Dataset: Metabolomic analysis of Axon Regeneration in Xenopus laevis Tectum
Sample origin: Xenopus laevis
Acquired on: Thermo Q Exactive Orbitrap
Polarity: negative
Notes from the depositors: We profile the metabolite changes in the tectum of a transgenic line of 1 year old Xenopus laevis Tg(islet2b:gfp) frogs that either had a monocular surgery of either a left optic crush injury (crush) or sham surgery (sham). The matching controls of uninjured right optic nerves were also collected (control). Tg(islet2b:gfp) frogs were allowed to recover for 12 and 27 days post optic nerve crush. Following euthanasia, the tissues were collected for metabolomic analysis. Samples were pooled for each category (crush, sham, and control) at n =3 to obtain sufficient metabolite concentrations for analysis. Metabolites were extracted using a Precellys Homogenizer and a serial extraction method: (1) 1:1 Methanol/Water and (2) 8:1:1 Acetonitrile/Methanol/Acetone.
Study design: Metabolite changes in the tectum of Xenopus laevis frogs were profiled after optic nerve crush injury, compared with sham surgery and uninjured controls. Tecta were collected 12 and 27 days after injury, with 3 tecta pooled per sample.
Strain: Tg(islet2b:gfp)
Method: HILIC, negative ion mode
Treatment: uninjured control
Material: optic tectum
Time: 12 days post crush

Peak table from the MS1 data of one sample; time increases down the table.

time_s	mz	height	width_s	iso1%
834	172.090	3.2e4	6	-
834	205.839	3.2e4	19	-
834	182.988	2.3e4	12	-
834	105.959	2.2e4	13	-
834	132.923	1.7e4	10	-
834	140.912	1.4e4	9	-
834	189.921	1.3e4	12	-
834	150.889	1.2e4	7	-
834	171.860	9.2e3	16	-
834	174.088	9.2e3	8	-
834	99.925	8.1e3	19	-
835	208.059	1.2e4	10	-
835	256.920	8.1e3	14	-
836	144.991	1.4e4	13	-
837	172.084	4.4e4	15	-
837	172.111	9.6e3	6	-
838	136.891	1.6e5	4	-
838	135.894	6.7e4	3	-
838	172.091	5.6e4	16	-
838	134.865	5.3e4	4	-
838	160.841	5.0e4	14	-
838	188.897	4.5e4	15	-
838	135.970	4.4e4	12	-
838	156.056	4.2e4	13	-
838	110.999	3.4e4	19	-
838	190.894	3.2e4	14	-
838	284.081	3.1e4	8	-
838	224.077	2.2e4	8	-
838	135.019	1.9e4	13	-
838	423.208	1.9e4	7	30
838	155.873	1.8e4	8	-
838	238.093	1.7e4	8	-
838	265.148	1.7e4	12	-
838	164.835	1.7e4	12	-
838	172.093	1.6e4	4	-
838	392.193	1.5e4	16	-
838	409.192	1.3e4	12	-
838	438.244	1.3e4	16	28
838	150.889	1.3e4	7	-
838	208.070	1.3e4	12	-
838	131.989	1.2e4	8	-
838	257.047	9.8e3	8	-
838	172.079	9.5e3	8	-
838	172.147	9.3e3	9	-
838	512.296	8.6e3	8	-
838	335.999	8.2e3	8	-
839	212.979	4.3e4	21	-
839	94.989	3.7e4	4	-
839	153.991	3.4e4	8	-
839	107.993	2.8e4	17	-
839	118.004	2.6e4	8	-
839	298.943	1.9e4	15	-
839	386.075	1.8e4	19	-
839	194.988	1.8e4	18	-
839	328.128	1.7e4	22	17
839	223.849	1.4e4	7	-
839	418.081	1.3e4	19	-
839	96.986	1.3e4	4	-
839	130.956	1.2e4	4	-
839	208.060	1.1e4	4	-
839	314.113	9.4e3	19	-
840	221.800	8.7e3	18	-
842	214.135	2.3e5	16	15
842	186.103	2.2e5	15	14
842	132.867	2.2e5	7	-
842	200.119	1.9e5	15	13
842	134.864	1.4e5	3	-
842	82.971	1.3e5	4	-
842	92.006	1.2e5	7	-
842	173.085	1.1e5	15	10
842	135.894	9.3e4	4	-
842	167.836	9.3e4	12	-
842	123.901	9.2e4	18	-
842	153.868	8.8e4	4	-
842	250.112	7.9e4	13	14
842	391.190	7.6e4	15	-
842	169.833	7.4e4	8	-
842	115.920	7.3e4	4	-
842	222.080	7.2e4	15	11
842	148.007	6.6e4	8	-
842	236.096	6.5e4	8	14
842	116.928	6.5e4	4	-
842	136.862	6.3e4	8	-
842	155.865	5.9e4	4	-
842	307.991	5.8e4	7	-
842	166.915	5.5e4	4	-
842	345.184	5.5e4	8	25
842	231.071	5.3e4	8	13
842	421.227	5.1e4	18	25
842	298.097	5.0e4	8	12
842	128.959	4.9e4	6	-
842	132.899	4.3e4	3	-
842	232.109	3.8e4	17	-
842	206.013	3.7e4	8	-
842	260.141	3.6e4	8	15
842	116.003	3.6e4	5	-
842	125.899	3.6e4	18	-
842	119.034	3.5e4	6	-
842	246.125	3.5e4	8	-
842	293.090	3.3e4	4	-
842	182.022	3.3e4	8	-
842	270.066	3.2e4	8	14
842	145.923	3.0e4	4	-
842	171.831	2.9e4	8	-
842	209.062	2.8e4	15	-
842	168.912	2.8e4	12	-
842	118.000	2.8e4	4	-
842	162.902	2.7e4	15	-
842	105.959	2.6e4	5	-
842	125.898	2.5e4	18	-
842	137.891	2.5e4	4	-
842	92.927	2.4e4	7	-
842	594.323	2.3e4	8	-
842	309.988	2.3e4	5	-
842	240.005	2.2e4	5	-
842	325.185	2.1e4	18	19
842	102.956	1.8e4	7	-
842	318.019	1.7e4	7	-
842	121.003	1.7e4	16	-
842	211.973	1.7e4	8	-
842	172.842	1.7e4	8	-
842	180.973	1.7e4	9	-
842	126.935	1.7e4	13	-
842	242.002	1.7e4	4	-
842	311.169	1.6e4	17	17
842	280.071	1.6e4	9	-
842	164.899	1.6e4	15	-
842	300.032	1.6e4	8	-
842	70.945	1.5e4	5	-
842	174.839	1.5e4	4	-
842	127.000	1.5e4	4	-
842	173.828	1.5e4	8	-
842	94.924	1.5e4	7	-
842	498.280	1.5e4	8	34
842	117.020	1.5e4	8	-
842	171.830	1.5e4	16	-
842	278.074	1.4e4	8	-
842	230.007	1.4e4	9	-
842	129.975	1.4e4	7	-
842	127.896	1.4e4	8	-
842	72.942	1.3e4	8	-
842	88.003	1.3e4	7	-
842	219.091	1.3e4	15	-
842	142.909	1.3e4	8	-
842	395.176	1.3e4	8	-
842	249.100	1.3e4	8	-
842	199.035	1.2e4	5	-
842	197.038	1.2e4	5	-
842	169.835	1.2e4	16	-
842	115.003	1.2e4	8	-
842	282.068	1.2e4	9	-
842	484.265	1.2e4	8	-
842	118.930	1.1e4	4	-
842	119.946	1.1e4	7	-
842	263.115	1.1e4	17	-
842	146.965	1.1e4	4	-
842	277.131	1.1e4	9	-
842	158.938	1.1e4	15	-
842	154.868	1.1e4	4	-
842	248.961	1.1e4	10	-
842	129.018	1.1e4	8	-
842	145.949	1.1e4	5	-
842	321.103	1.0e4	15	-
842	163.988	1.0e4	9	-
842	339.200	1.0e4	16	20
842	211.059	9.9e3	4	-
842	142.928	9.8e3	8	-
842	128.932	9.4e3	20	-
842	302.029	9.3e3	4	-
842	146.921	9.0e3	4	-
842	157.862	8.9e3	4	-
842	138.859	8.7e3	4	-
842	89.023	8.6e3	8	-
842	184.019	8.5e3	9	-
842	116.920	8.3e3	14	-
842	236.081	8.2e3	8	-
843	158.990	8.4e4	3	-
848	132.867	7.5e4	5	-
848	140.912	1.2e4	4	-
848	127.000	1.1e4	5	-
848	248.961	1.1e4	4	-
852	188.897	1.8e4	16	-
853	82.953	1.3e5	3	-
853	167.931	1.4e4	16	-
853	102.956	8.8e3	5	-
854	132.867	1.2e5	9	-
854	255.822	1.0e5	4	-
854	257.819	9.9e4	4	-
854	205.839	7.0e4	4	-
854	207.836	6.1e4	9	-
854	134.864	5.8e4	5	-
854	160.841	4.5e4	4	-
854	123.901	3.9e4	8	-
854	259.816	3.0e4	4	-
854	439.685	2.9e4	4	-
854	441.682	2.8e4	4	-
854	161.841	2.4e4	5	-
854	159.844	2.2e4	6	-
854	209.833	2.1e4	4	-
854	443.679	1.9e4	3	-
854	180.972	1.7e4	7	-
854	140.912	1.7e4	9	-
854	119.946	1.5e4	10	-
854	437.688	1.4e4	4	-
854	142.909	1.2e4	5	-
854	127.000	1.1e4	8	-
854	164.839	1.1e4	4	-
854	162.842	1.0e4	5	-
854	146.965	1.0e4	10	-
854	469.713	8.9e3	4	-
854	163.838	8.9e3	5	-
854	413.650	8.5e3	10	-
854	411.653	8.2e3	6	-
856	92.927	1.4e4	8	-
856	94.924	1.1e4	7	-
857	144.923	3.1e4	6	-
857	135.894	8.7e3	4	-
858	82.953	1.8e5	8	-
859	178.977	2.3e5	8	2
859	193.815	2.1e5	4	-
859	162.982	1.4e5	8	-
859	186.103	1.1e5	4	-
859	136.891	9.3e4	4	-
859	160.841	8.3e4	4	-
859	134.864	8.0e4	4	-
859	162.838	7.1e4	6	-
859	219.855	6.4e4	4	-
859	221.852	6.0e4	5	-
859	244.985	5.6e4	21	6
859	125.899	4.0e4	6	13
859	382.164	4.0e4	4	-
859	172.083	3.9e4	4	-
859	156.056	3.6e4	6	-
859	148.952	3.3e4	7	-
859	125.898	2.7e4	5	-
859	179.892	2.5e4	4	-
859	169.863	2.3e4	4	-
859	189.921	2.3e4	5	-
859	135.970	2.2e4	5	-
859	172.091	2.2e4	4	-
859	84.989	2.1e4	4	-
859	164.835	2.1e4	4	-
859	224.983	1.9e4	7	-
859	223.849	1.8e4	5	-
859	132.923	1.8e4	4	-
859	171.860	1.8e4	4	-
859	194.988	1.7e4	21	-
859	293.090	1.7e4	4	-
859	418.081	1.7e4	6	-
859	132.899	1.5e4	4	-
859	105.959	1.5e4	5	-
859	177.844	1.5e4	4	-
859	172.082	1.4e4	5	-
859	262.976	1.3e4	10	-
859	300.097	1.3e4	7	-
859	248.961	1.2e4	6	-
859	179.841	1.2e4	4	-
859	199.800	1.1e4	5	-
859	135.019	1.1e4	9	-
859	126.935	1.1e4	5	-
859	150.889	9.8e3	6	-
859	208.988	8.4e3	8	-
859	181.889	8.1e3	5	-
860	158.990	1.1e5	6	3
860	352.073	8.3e4	6	17
860	336.078	4.3e4	7	14
860	248.973	2.0e4	20	-
860	221.800	9.2e3	8	-
861	68.994	2.7e4	17	-
862	172.083	3.3e4	4	-
862	160.841	3.2e4	5	-
862	144.991	1.8e4	20	-
863	82.971	8.0e4	13	-
863	212.979	4.4e4	21	-
863	344.979	1.7e4	20	-
863	105.959	1.3e4	4	-
863	164.835	1.1e4	17	-
865	82.953	2.0e5	6	-
866	162.838	3.4e4	7	-
867	144.923	1.5e5	5	-
867	84.950	1.5e5	5	-
867	105.018	1.4e5	4	-
867	193.815	7.6e4	10	-
867	115.920	4.6e4	7	-
867	198.808	3.7e4	4	-
867	196.811	3.2e4	17	-
867	135.970	2.6e4	5	-
867	187.107	1.7e4	14	-
867	105.959	1.5e4	4	-
867	182.988	1.4e4	13	-
867	128.932	1.1e4	22	-
867	339.200	1.0e4	18	-
867	294.982	1.0e4	20	-
869	188.897	2.5e4	6	-
869	132.923	1.8e4	7	-
869	162.902	1.3e4	15	-
869	168.989	9.2e3	21	-
870	107.993	1.5e4	20	-
871	484.265	1.2e4	10	31
871	150.889	8.1e3	7	-
872	298.943	1.6e4	12	-
872	328.128	1.3e4	23	-
872	131.989	1.0e4	8	-
873	84.950	2.3e5	4	-
873	105.018	2.2e5	5	4
873	200.119	2.1e5	12	11
873	132.867	1.6e5	6	-
873	167.836	8.5e4	12	-
873	307.991	7.6e4	6	6
873	391.190	7.1e4	6	25
873	172.091	7.0e4	8	4
873	250.112	6.7e4	12	16
873	148.007	6.2e4	13	-
873	222.080	5.7e4	12	14
873	236.096	5.3e4	12	12
873	345.184	5.1e4	6	-
873	421.227	5.0e4	17	24
873	232.109	4.8e4	6	-
873	156.056	4.4e4	9	-
873	231.071	4.4e4	7	11
873	135.970	4.1e4	7	-
873	246.125	4.0e4	6	-
873	145.923	4.0e4	7	9
873	166.915	3.8e4	7	-
873	260.141	3.3e4	12	20
873	132.899	3.3e4	7	-
873	188.897	3.2e4	6	-
873	228.994	3.1e4	20	-
873	298.097	3.1e4	12	17
873	293.090	3.1e4	6	11
873	137.891	2.8e4	4	-
873	190.894	2.6e4	15	-
873	206.013	2.6e4	14	-
873	284.081	2.5e4	12	14
873	318.019	2.4e4	8	-
873	168.912	2.4e4	7	-
873	162.902	2.4e4	6	-
873	172.092	2.4e4	6	13
873	110.999	2.3e4	14	-
873	198.808	2.3e4	8	-
873	325.185	2.3e4	14	16
873	270.066	2.3e4	10	14
873	423.208	2.3e4	8	-
873	92.927	2.3e4	4	-
873	118.004	2.2e4	12	-
873	171.831	2.2e4	12	-
873	119.034	2.2e4	6	-
873	209.062	2.2e4	12	-
873	594.323	2.1e4	10	-
873	118.000	2.0e4	7	-
873	105.959	1.9e4	7	-
873	107.993	1.9e4	6	-
873	126.935	1.9e4	17	-
873	153.991	1.8e4	17	-
873	94.924	1.7e4	4	-
873	265.148	1.7e4	19	-
873	311.169	1.6e4	17	15
873	240.005	1.6e4	7	-
873	169.835	1.6e4	12	-
873	121.003	1.6e4	12	-
873	94.989	1.6e4	18	-
873	171.830	1.5e4	8	-
873	386.075	1.5e4	12	-
873	498.280	1.5e4	10	24
873	219.091	1.5e4	6	-
873	438.244	1.4e4	12	28
873	102.956	1.4e4	4	-
873	300.032	1.4e4	7	-
873	278.073	1.4e4	4	-
873	88.003	1.3e4	7	-
873	115.003	1.3e4	8	-
873	257.047	1.3e4	6	-
873	230.007	1.3e4	7	-
873	277.131	1.2e4	12	-
873	72.942	1.2e4	7	-
873	129.975	1.1e4	9	-
873	314.113	1.1e4	10	-
873	70.945	1.1e4	7	-
873	409.192	1.1e4	6	27
873	158.938	1.0e4	13	-
873	321.103	1.0e4	10	-
873	173.828	9.9e3	12	-
873	172.063	9.9e3	10	-
873	127.896	9.8e3	8	-
873	117.020	9.5e3	12	-
873	89.023	9.3e3	8	-
873	429.145	9.2e3	4	-
873	512.296	8.9e3	8	-
873	249.100	8.7e3	10	-
873	242.002	8.7e3	10	-
873	138.889	8.4e3	6	-
873	287.152	8.3e3	12	-
874	172.084	3.2e4	4	-
875	68.994	2.6e4	3	-
875	148.952	2.0e4	4	-
875	182.988	1.6e4	7	-
875	164.899	9.8e3	13	-
875	172.065	8.7e3	5	-
876	135.894	1.0e5	6	4
876	115.920	1.0e5	6	-
